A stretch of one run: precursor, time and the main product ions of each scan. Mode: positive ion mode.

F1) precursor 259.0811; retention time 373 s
97.029 999
69.034 382
127.039 152
85.029 85
145.050 63
130.160 53
193.050 46
109.029 37
81.035 36
98.033 36

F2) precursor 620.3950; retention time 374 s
620.396 999
152.071 981
134.061 795
205.159 47
153.075 39
451.323 34
135.064 27
147.117 24
433.313 23

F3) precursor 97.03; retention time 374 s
97.029 999
69.035 162
70.066 66
53.003 27
71.014 5

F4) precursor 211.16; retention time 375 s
106.087 999
107.090 23
193.134 23
58.066 20

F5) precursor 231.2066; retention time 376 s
170.155 999
231.207 411
214.181 126
171.158 69
146.082 66
72.082 32
86.097 22
88.077 22

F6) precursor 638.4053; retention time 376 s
638.407 999
152.071 807
134.061 613
153.075 38
469.333 31
135.064 28
205.159 26
451.323 21
223.170 19

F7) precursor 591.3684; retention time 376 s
591.370 999
469.333 435
441.338 288
423.327 263
451.322 226
205.159 191
227.144 191
223.170 170
187.149 114
203.144 110

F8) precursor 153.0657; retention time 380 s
153.066 999
135.056 131
109.077 103
134.061 19
82.066 12
59.074 11
122.048 10
107.061 10
58.066 10
92.050 8

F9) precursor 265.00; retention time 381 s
241.988 999
223.978 467
256.004 314
196.967 22
237.993 21

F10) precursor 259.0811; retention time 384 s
97.029 999
69.035 364
126.067 230
127.040 155
85.029 90
145.050 67
193.050 49
99.045 38
241.071 38
81.034 37

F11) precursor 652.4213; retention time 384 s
134.061 999
652.423 921
152.071 436
469.333 227
634.412 162
205.159 149
451.322 140
223.170 80
433.312 55
483.350 52

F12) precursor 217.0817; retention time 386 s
72.082 999
181.061 769
217.083 764
157.061 576
199.072 481
139.051 226
153.066 154
59.062 107
152.082 98
184.109 97

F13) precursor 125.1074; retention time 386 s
125.108 999
108.082 556
82.066 100
109.085 28
84.082 25

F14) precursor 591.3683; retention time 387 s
591.370 999
469.333 474
441.338 296
423.328 278
451.322 262
227.144 195
205.159 188
223.170 185
203.144 114
105.034 111

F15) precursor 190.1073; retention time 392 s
132.066 999
87.045 158
86.061 141
88.040 90
104.071 73
190.109 70
163.097 46
59.050 44
128.144 42
89.061 39

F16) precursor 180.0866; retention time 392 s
120.066 999
103.040 899
180.087 697
102.056 328
60.046 225
162.077 153
88.040 83
104.043 81
99.045 66
148.061 65

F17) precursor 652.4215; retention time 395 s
134.061 999
652.423 963
152.071 459
469.333 236
634.413 220
451.322 155
205.159 147
223.170 95
620.394 78
433.312 70

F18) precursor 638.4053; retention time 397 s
638.407 999
152.071 865
134.061 640
153.075 31
469.333 27
135.064 25
205.160 25
423.326 19
223.169 18

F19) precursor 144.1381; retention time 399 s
62.061 999
121.967 241
83.086 212
55.055 152
144.139 147

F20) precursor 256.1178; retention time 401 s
60.045 999
256.119 480
90.056 134
137.060 40
177.055 40
238.108 30

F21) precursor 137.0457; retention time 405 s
137.046 999
120.081 15
94.066 8
81.071 6
95.086 6
119.036 6
94.041 5
96.082 5

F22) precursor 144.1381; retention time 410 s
62.061 999
83.086 196
144.139 163
121.967 151
55.055 150

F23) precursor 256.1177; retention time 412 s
60.046 999
256.119 508
90.056 135
137.060 41
177.055 39
238.108 25

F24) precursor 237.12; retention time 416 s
166.087 999
120.081 188
237.123 148
154.978 104
172.988 84
191.119 79
167.091 70

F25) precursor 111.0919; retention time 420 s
111.092 999
94.066 291
95.061 174
70.066 71
82.066 34
69.071 16
68.050 11
70.041 7

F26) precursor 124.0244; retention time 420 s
119.020 999
101.009 131
120.020 120
111.021 84
108.082 80
82.066 48

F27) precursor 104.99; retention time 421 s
60.082 999
58.066 108
61.085 49

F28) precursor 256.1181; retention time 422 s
60.046 999
256.119 559
90.056 131
177.055 49
239.150 39
137.060 39
238.108 30
220.097 22

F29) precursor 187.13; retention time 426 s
104.993 999
187.127 977
88.022 661
83.086 73
170.082 55
142.069 49
105.049 37

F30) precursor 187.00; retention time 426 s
104.993 999
88.022 733
83.087 88
142.069 37

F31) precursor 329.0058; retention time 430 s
98.985 999
174.993 361
247.005 228
104.993 215
176.990 179
252.998 149
251.001 74
329.005 34

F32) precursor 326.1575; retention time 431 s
152.057 999
98.985 728
59.062 577
174.993 407
251.001 188
268.105 133
153.061 39
60.057 36

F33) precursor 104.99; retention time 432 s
60.082 999
58.066 370
88.076 126
70.066 67

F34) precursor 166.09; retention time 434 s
120.081 999
142.035 651
143.037 253
119.020 233
144.033 180
160.046 125
166.087 80
137.030 70
120.020 70
121.017 56

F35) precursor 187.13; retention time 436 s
187.127 999
88.022 776
104.993 655
83.087 92
142.069 33
105.049 32

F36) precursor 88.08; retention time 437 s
88.077 999
70.066 231
72.082 114
72.045 73

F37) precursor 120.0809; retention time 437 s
120.081 999
103.055 166
93.071 65
91.055 17
102.092 17
58.066 7

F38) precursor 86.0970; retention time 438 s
86.097 999
53.003 337
69.071 39
70.041 38
53.999 15

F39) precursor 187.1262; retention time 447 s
187.127 999
88.022 829
104.993 464
83.086 110
138.055 79
105.049 56
142.069 38
144.066 35

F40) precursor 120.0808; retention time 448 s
120.081 999
103.055 178
93.071 60
102.092 19
91.055 14
104.058 6

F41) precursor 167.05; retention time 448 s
120.081 999
121.085 174
144.033 126
143.037 63
121.017 39
131.050 35
103.055 24
162.043 22

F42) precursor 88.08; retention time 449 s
88.077 999
70.066 221
72.082 118
72.045 77

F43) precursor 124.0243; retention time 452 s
119.020 999
101.009 113
120.020 85
111.021 46

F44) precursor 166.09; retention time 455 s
120.081 999
142.035 832
143.037 322
119.020 307
144.033 227
160.046 175
166.087 118
137.030 90
120.020 85
124.025 75

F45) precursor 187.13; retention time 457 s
187.127 999
88.022 860
104.993 372
83.086 127
169.097 69
142.069 45
105.049 35
138.056 18

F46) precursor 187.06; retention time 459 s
187.058 999
88.022 227
104.993 109
83.086 25
169.098 10
142.069 6
105.049 5

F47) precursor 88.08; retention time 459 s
88.077 999
70.066 251
72.082 138
72.045 77

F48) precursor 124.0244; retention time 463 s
119.020 999
101.009 123
120.020 71
111.021 66

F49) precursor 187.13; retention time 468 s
187.126 999
88.022 806
104.993 645
83.086 100
142.069 52
146.045 46
128.035 39

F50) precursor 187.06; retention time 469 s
187.058 999
88.022 347
104.993 314
83.086 46
142.069 34
128.035 17
105.049 15
60.045 8
146.045 8
169.097 8

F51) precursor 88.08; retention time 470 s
88.077 999
70.066 244
72.082 142
72.045 79
71.069 7

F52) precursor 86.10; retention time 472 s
86.097 999
69.071 923
57.058 131
53.003 118
58.066 103
70.041 93
56.051 48
69.035 27
70.074 26
69.909 24

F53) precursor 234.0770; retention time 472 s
234.077 999
144.994 683
217.108 186
112.074 173
173.082 47
88.022 23
179.107 22
88.077 15
132.066 15

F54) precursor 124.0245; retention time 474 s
119.020 999
101.009 118
120.020 87
111.021 76

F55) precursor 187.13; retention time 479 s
187.127 999
88.022 734
104.993 437
83.086 95
142.069 43
105.049 18

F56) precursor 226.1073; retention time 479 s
60.045 999
226.108 366
90.056 125
107.050 48
190.087 38
147.044 34
208.097 31
56.051 21

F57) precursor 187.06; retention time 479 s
187.058 999
88.022 589
104.993 360
83.086 73
142.069 45
105.049 13

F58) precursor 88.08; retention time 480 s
88.076 999
70.066 233
72.082 110
72.045 71
71.069 8

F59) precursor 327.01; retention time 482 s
98.985 999
174.993 511
251.001 207
327.008 27

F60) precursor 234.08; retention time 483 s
234.078 999
144.993 673
217.107 291
112.074 168
88.022 67
173.081 57
210.899 23
101.061 23
179.107 19

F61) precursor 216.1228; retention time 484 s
216.123 999
98.097 249
81.071 178
173.081 123
155.071 94
160.061 60
70.066 59
116.071 51
111.045 47
74.097 44

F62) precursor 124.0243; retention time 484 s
119.020 999
101.009 127
120.020 105
111.021 66

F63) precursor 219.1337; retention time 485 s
86.097 999
72.082 145
219.135 115
173.129 47
74.061 44
132.102 43
201.124 33
87.101 32
205.159 26
60.045 25

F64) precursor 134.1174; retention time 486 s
98.097 999
134.118 826
116.108 366
72.082 239
90.092 87
58.066 75
116.088 60
73.066 47
99.100 44
59.050 38

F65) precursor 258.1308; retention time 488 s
258.132 999
171.063 652
155.068 255
58.066 14

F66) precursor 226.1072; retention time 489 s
60.045 999
226.108 360
90.056 111
107.050 49
147.045 38
190.087 35
208.097 35

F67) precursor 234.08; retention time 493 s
234.078 999
144.993 659
112.074 180
217.108 138
210.899 40
173.081 26

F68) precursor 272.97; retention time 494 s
272.971 999
116.071 105
251.074 104
173.093 95
241.121 70
185.951 57
130.892 53
136.847 52
209.935 49
77.092 40

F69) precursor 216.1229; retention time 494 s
216.124 999
98.097 238
81.071 190
160.061 68
173.081 65
155.071 59
111.045 32
74.097 32
130.033 20
173.118 18

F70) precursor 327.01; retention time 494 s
98.985 999
174.993 559
251.001 220
327.010 32

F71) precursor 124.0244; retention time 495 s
119.020 999
101.009 128
111.021 104
120.020 83

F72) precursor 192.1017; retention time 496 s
192.102 999
133.065 215
145.065 164
162.092 93
174.092 87
147.081 72
107.050 55
157.065 52
175.075 40
59.050 24

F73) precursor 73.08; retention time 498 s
56.051 999
73.077 576
57.058 23

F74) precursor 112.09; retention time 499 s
95.061 999
70.066 270
112.087 42
96.064 38
70.041 22

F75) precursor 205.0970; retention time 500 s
188.071 999
142.035 418
146.060 249
163.969 196
149.024 172
181.980 92
189.074 71
160.046 55
159.092 45
116.053 41

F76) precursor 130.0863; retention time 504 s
84.082 999
130.087 654
70.066 388
112.088 91
87.067 51
88.077 45
85.085 44
71.050 32
114.092 29
57.071 28

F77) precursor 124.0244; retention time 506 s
119.020 999
101.009 122
120.020 87
111.021 32

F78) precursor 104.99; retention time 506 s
58.066 999
88.077 961
61.012 739
60.082 653
70.066 621
56.051 323

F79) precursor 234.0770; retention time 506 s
234.078 999
144.994 707
217.108 186
112.074 164
173.081 54
88.023 17

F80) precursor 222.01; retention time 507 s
158.013 999
116.987 672
98.976 648
134.997 625
140.003 415
180.979 266
198.990 240
176.023 120
166.087 117
120.082 73

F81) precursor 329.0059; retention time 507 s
98.985 999
174.993 330
104.993 315
247.004 313
176.989 173
252.998 125
251.000 81
248.006 33
329.007 29
175.996 27

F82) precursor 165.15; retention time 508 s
142.035 999
119.020 328
160.046 171
143.037 149
88.107 122
148.127 121
124.025 105
137.030 79
101.009 60
120.020 37

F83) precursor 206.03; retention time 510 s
142.035 999
188.071 394
160.046 170
163.969 148
165.966 129
149.024 128
124.025 91
146.061 86
181.979 84
183.976 77

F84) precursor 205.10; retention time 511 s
142.035 999
188.071 776
163.969 600
181.979 338
149.024 337
160.046 203
146.060 158
124.025 101
119.979 98
116.054 60

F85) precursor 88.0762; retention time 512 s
88.077 999
70.066 239
72.082 150
72.045 81

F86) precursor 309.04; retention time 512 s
59.061 999
263.029 237
262.033 107
286.045 30
264.031 29
245.019 26

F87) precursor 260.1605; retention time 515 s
147.077 999
242.150 548
86.097 498
260.162 464
243.134 409
197.129 269
219.018 214
130.051 173
220.044 162
132.102 148

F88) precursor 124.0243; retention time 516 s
119.020 999
101.009 110
120.020 82
111.021 27

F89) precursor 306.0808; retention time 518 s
174.039 999
306.082 762
261.031 362
219.175 297
284.048 56
243.020 42
173.129 41
88.077 31
175.042 24
201.124 23

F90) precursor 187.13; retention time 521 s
187.127 999
88.022 836
104.993 559
83.086 145
142.069 50
146.061 48
105.049 38

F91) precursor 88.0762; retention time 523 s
88.077 999
70.066 247
72.082 169
72.045 73

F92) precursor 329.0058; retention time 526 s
98.985 999
174.993 314
104.993 304
247.005 229
176.990 176
252.998 127
251.001 69
136.063 65
329.008 55

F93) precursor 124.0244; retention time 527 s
119.020 999
101.009 114
120.020 90
111.021 30

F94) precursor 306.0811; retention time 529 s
174.039 999
306.082 772
261.031 466
219.175 262
284.047 53
243.020 49
162.051 44
175.042 28

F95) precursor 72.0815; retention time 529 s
72.082 999
55.055 708
57.058 212
56.051 46
53.040 28

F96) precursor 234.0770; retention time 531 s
234.078 999
144.994 666
112.074 159
217.108 131
173.082 39
191.984 30
179.107 18
72.082 18
88.022 16
216.055 16

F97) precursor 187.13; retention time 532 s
187.127 999
88.022 727
104.993 549
83.087 97
142.069 54
105.049 22

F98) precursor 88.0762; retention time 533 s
88.077 999
72.082 257
70.066 250
72.045 87

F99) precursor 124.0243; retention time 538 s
119.020 999
101.009 115
120.020 90
111.021 33

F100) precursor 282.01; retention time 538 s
150.078 999
277.009 484
258.998 411
114.962 61
278.010 58
260.000 41
104.993 41
171.024 39
98.976 38
151.082 28

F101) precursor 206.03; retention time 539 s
142.035 999
163.969 174
160.046 165
165.966 137
149.024 101
181.979 100
124.025 82
183.976 76
143.037 58
165.051 43

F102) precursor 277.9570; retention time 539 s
104.993 999
149.024 284
157.050 121
256.047 54
57.071 34

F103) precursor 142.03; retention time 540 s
119.020 999
112.088 353
137.030 260
85.077 209
101.009 127
98.072 112
120.020 95
124.025 76
116.986 73
118.983 73

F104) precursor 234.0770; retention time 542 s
234.078 999
144.994 669
217.108 189
112.074 155
88.022 52
173.082 38
179.107 20

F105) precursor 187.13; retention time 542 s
187.127 999
88.022 726
104.993 545
83.086 85
142.069 41
130.939 17
105.049 16

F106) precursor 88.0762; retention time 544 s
88.077 999
72.082 382
70.066 276
72.045 88

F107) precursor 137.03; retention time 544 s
73.029 999
55.019 834
119.017 567
65.007 529
137.027 130

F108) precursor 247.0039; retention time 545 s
104.993 999
86.097 211
133.061 112
229.144 36
247.004 29
229.119 27
129.055 24

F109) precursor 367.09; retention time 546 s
59.062 999
309.042 105
60.057 100

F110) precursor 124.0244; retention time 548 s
119.020 999
101.009 117
120.020 98
111.021 27

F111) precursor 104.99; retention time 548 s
88.077 999
70.066 666
58.066 54
60.082 25

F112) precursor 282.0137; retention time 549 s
277.009 999
258.998 876
150.078 189
114.962 144
98.976 129
278.010 126
116.987 90
260.000 90
104.993 75
240.989 67

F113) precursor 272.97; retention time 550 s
272.971 999
98.976 68
155.082 61
231.066 55
228.261 53
59.011 51

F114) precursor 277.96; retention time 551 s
104.993 999
149.024 289
157.050 128
57.071 26

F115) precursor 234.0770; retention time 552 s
234.078 999
144.993 688
217.108 151
112.074 145
173.081 41
88.022 33
179.106 17

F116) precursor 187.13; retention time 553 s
187.127 999
88.022 733
104.993 577
83.087 99
142.069 36
105.049 34

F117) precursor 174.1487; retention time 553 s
156.139 999
174.150 733
72.082 346
69.071 89
157.142 70
130.041 69
139.112 49
121.102 46
88.022 38
130.032 34

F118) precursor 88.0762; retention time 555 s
88.077 999
72.082 442
70.066 270
72.045 72

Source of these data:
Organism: Avena barbata
Acquired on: Q Exactive
Study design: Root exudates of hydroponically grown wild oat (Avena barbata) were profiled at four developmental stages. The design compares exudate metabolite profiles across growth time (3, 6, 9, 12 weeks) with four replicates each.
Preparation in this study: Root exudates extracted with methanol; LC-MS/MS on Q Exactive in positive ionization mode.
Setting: hydroponic culture
Extract: methanol
Time: 3 weeks
Material: root exudate
Method: positive mode, MS/MS, Q Exactive
Study: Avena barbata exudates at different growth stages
